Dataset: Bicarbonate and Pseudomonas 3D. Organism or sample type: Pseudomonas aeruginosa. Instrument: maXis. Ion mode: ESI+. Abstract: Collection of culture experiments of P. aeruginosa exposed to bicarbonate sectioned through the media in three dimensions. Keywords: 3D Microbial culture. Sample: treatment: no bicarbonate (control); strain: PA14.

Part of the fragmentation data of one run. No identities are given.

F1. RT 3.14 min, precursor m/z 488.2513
m/z intensité
127.0864 1582
130.0587 1036
144.0815 1316
159.0900 1359
182.1079 1093
186.1264 2998
203.0999 10000
213.1371 2311
241.1349 1471
242.1359 1050
258.1614 3894
286.1535 1078
407.1775 1008
425.1610 1036

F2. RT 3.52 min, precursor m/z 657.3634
m/z intensité
120.0811 1165
164.9206 1377
222.1179 1165
245.1209 2394
250.8609 1187
300.1573 10000
301.1599 1165
313.1834 1144
314.0635 1250
326.1587 1313
340.2004 2013
351.2840 1229
373.1790 1313
400.9768 1271

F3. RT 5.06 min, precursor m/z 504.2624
m/z intensité
94.8784 863
235.1545 1107
247.0930 1107
295.0988 1125
331.2099 938
405.2383 1125
412.2625 1013
461.1225 1107
461.1609 1088
486.2538 3059
487.2504 1050
487.2999 1088
489.2941 1032
504.2621 10000

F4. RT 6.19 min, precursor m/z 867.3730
m/z intensité
147.0614 559
264.2475 568
325.1849 597
352.9833 786
437.1831 682
445.1324 776
453.1627 10000
454.1645 3230
455.1668 1231
456.1430 710
469.9830 682
634.1715 748
674.8294 578
851.8493 701

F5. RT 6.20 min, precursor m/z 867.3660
m/z intensité
251.1559 866
283.0206 883
307.1747 951
317.1168 1019
376.2096 951
437.1967 2037
453.1659 10000
453.7827 832
454.1704 2190
455.1537 1919
469.0918 883
649.2226 849
652.2905 849
787.0898 1069

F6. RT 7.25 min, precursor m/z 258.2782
m/z intensité
95.0549 1260
104.0454 2314
115.0078 1322
117.0473 1343
120.9997 1260
132.0428 1301
146.0582 3057
147.0658 5767
159.0785 1281
175.0612 10000
176.0623 1301
186.0481 1509
188.0726 4443
200.0645 1611

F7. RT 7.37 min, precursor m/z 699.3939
m/z intensité
153.1267 818
184.0733 2015
315.1060 2454
316.0993 662
333.1073 1305
401.2297 1149
407.2726 3982
408.2695 1655
503.2509 1665
504.2616 750
553.3315 3193
554.3417 964
605.4202 1315
699.3930 10000

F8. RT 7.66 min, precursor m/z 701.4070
m/z intensité
181.1625 1226
184.0719 6475
315.1054 4067
316.1111 1450
319.2135 1179
333.1215 944
373.2250 931
404.2658 931
409.2921 3066
410.2981 1887
503.2341 1321
532.2808 944
555.3488 1533
701.4098 10000

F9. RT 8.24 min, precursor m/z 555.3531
m/z intensité
169.0642 1360
184.0754 2069
211.1338 2834
239.1667 1973
286.0331 1342
301.1343 1379
320.9459 1571
357.1871 2012
358.1849 2012
369.3382 3411
382.3296 1532
385.2227 1379
409.2953 2107
555.3462 10000

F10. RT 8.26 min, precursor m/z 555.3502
m/z intensité
81.0676 1128
104.1077 919
156.0075 961
184.0721 1044
211.1282 2131
230.0954 933
239.1616 933
275.1385 1017
303.1861 933
357.1920 3162
358.1927 1282
409.2950 3064
410.2947 1184
555.3500 10000

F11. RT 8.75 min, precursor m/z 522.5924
m/z intensité
134.0905 956
164.0559 985
167.0947 985
195.0921 883
205.0560 1000
214.0682 883
252.2885 941
258.1187 1000
264.2669 1500
270.3089 1396
325.2767 927
357.1305 883
452.1436 912
522.5906 10000

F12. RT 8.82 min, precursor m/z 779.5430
m/z intensité
133.0909 2593
184.0749 1631
204.0807 1818
276.0450 2085
281.1912 1604
326.1863 1711
352.3232 1658
375.2812 1604
421.2523 1871
422.2544 3796
480.3003 1738
658.4943 1711
694.9046 1925
779.5524 10000

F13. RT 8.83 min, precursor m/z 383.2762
m/z intensité
97.0654 3229
98.0984 2569
127.0271 2222
143.0800 1979
159.0690 3854
160.0716 2396
164.1424 1944
172.0754 10000
173.0751 4548
186.1006 2222
214.1166 3263
223.1939 2118
243.1531 2778
381.2466 2153

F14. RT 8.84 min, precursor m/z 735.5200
m/z intensité
86.0991 1357
104.1060 1437
137.1273 1437
184.0709 4929
231.1055 1277
279.1579 1338
313.1609 1357
387.2975 1317
421.2513 2056
423.2561 1417
447.3917 1577
497.1650 1277
592.5400 1737
735.5169 10000

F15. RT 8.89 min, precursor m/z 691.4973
m/z intensité
184.0717 3035
187.1044 1113
190.0717 1149
225.1228 1149
233.0837 1167
321.2386 1598
335.2229 1580
375.2843 1544
377.2778 1938
388.2694 1239
393.2715 1293
419.3201 1382
689.4481 1382
691.4916 10000

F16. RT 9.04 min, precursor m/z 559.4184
m/z intensité
101.0640 2162
124.9344 2194
135.1145 2194
178.1195 2323
182.1615 2097
253.2588 2162
263.2087 2225
290.2465 2644
305.1545 2194
351.9542 2129
400.1921 2097
517.3244 3708
557.4095 2129
559.4211 10000

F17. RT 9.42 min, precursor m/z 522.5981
m/z intensité
98.1048 546
126.0707 984
135.1106 452
153.1214 472
160.0888 486
182.0792 452
184.0750 533
192.1225 465
264.2698 2017
265.2718 614
270.3085 721
282.2812 634
356.0363 512
522.6014 10000

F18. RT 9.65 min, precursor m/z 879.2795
m/z intensité
223.1763 698
330.9608 698
415.1826 1027
471.1056 10000
471.2260 887
472.1107 1895
473.1029 4785
474.1140 1296
480.3618 618
483.3158 638
527.3032 638
551.3538 858
675.3389 658
876.6064 658

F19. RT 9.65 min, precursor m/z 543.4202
m/z intensité
121.1047 1501
139.0726 2206
159.1161 1465
167.0675 1537
175.1080 1248
185.0851 2296
224.8334 1193
225.0768 3545
230.0918 1176
265.2671 1808
282.1423 1193
356.2896 1157
389.3862 1320
543.4193 10000

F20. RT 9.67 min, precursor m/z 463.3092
m/z intensité
93.0655 6250
124.0874 5080
135.1103 5393
141.0501 9298
159.1141 5158
165.1148 5548
167.0387 5470
204.0162 5080
262.1270 4923
351.1818 9845
352.1798 5235
436.1761 6095
461.2613 6488
461.3479 10000

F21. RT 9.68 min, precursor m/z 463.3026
m/z intensité
99.0459 1337
119.0854 1337
184.0661 1570
223.1290 1550
332.1991 1202
351.1854 2771
352.1884 1454
400.2044 1337
423.1961 1415
437.3883 1318
444.3752 1356
461.2518 1356
461.3622 2771
463.3079 10000

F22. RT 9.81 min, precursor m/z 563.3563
m/z intensité
151.0758 2556
179.0672 3940
197.0813 4678
236.1275 1895
239.0819 2671
258.1110 1818
262.2474 1837
264.2725 2898
302.1289 1855
391.2070 2671
503.3295 2102
560.3885 4431
561.3888 3921
563.3622 10000

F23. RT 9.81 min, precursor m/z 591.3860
m/z intensité
146.0634 641
149.1426 689
167.0900 670
182.0573 670
183.0510 621
233.1478 689
243.0857 796
251.1002 651
479.2593 1554
480.2552 660
588.4150 651
588.4535 952
589.4209 1126
591.3867 10000

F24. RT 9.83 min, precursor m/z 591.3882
m/z intensité
95.0495 687
124.0920 634
133.0825 616
142.0199 580
149.0288 607
191.0713 634
237.1659 616
261.1692 651
293.1301 598
367.1397 705
479.2621 2605
504.3566 607
544.4897 901
591.3896 10000

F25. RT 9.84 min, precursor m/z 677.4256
m/z intensité
111.0563 1489
233.0816 1578
281.0910 1595
297.0979 1241
333.1474 1188
341.3195 1543
351.2420 1188
367.3151 1205
376.3275 1702
505.2784 1862
565.2898 2554
617.4094 1986
674.5671 1437
677.4270 10000

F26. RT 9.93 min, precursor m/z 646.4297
m/z intensité
232.1287 2651
234.1484 2576
280.1461 1895
414.2646 2600
474.2837 3384
477.3199 1843
478.3375 2727
479.3197 2046
534.3026 3359
584.3911 2070
586.4119 4216
587.4160 4697
644.4082 3081
646.4294 10000

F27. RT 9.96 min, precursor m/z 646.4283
m/z intensité
146.0942 1815
205.0898 2842
234.1499 1895
247.0651 2079
262.1441 4395
280.1530 2000
354.2812 1815
375.3179 2158
477.3130 3684
479.3210 1815
586.3862 1869
586.4164 1763
587.4124 3105
646.4276 10000

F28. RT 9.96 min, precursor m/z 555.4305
m/z intensité
101.0673 3350
142.0927 1755
172.1272 1616
190.1209 3625
208.1229 2217
219.1205 2402
236.1255 10000
254.1330 4180
303.1470 2263
349.2742 1616
391.2771 2170
498.3448 1616
500.3694 2147
553.4039 1963

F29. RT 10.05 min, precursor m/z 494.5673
m/z intensité
101.0662 558
102.1304 830
107.0805 425
112.0894 538
179.1245 452
242.2903 671
341.9073 465
356.8091 505
418.1623 432
425.3019 438
432.1755 432
492.3154 511
492.3532 498
494.5684 10000

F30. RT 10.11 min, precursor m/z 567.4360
m/z intensité
157.0994 831
175.1091 1709
202.1200 5361
220.1356 1980
221.1134 943
230.1130 2288
248.1287 10000
248.1629 869
249.1302 1587
266.1384 5762
267.1364 812
355.3194 812
425.4090 1904
426.3968 1960
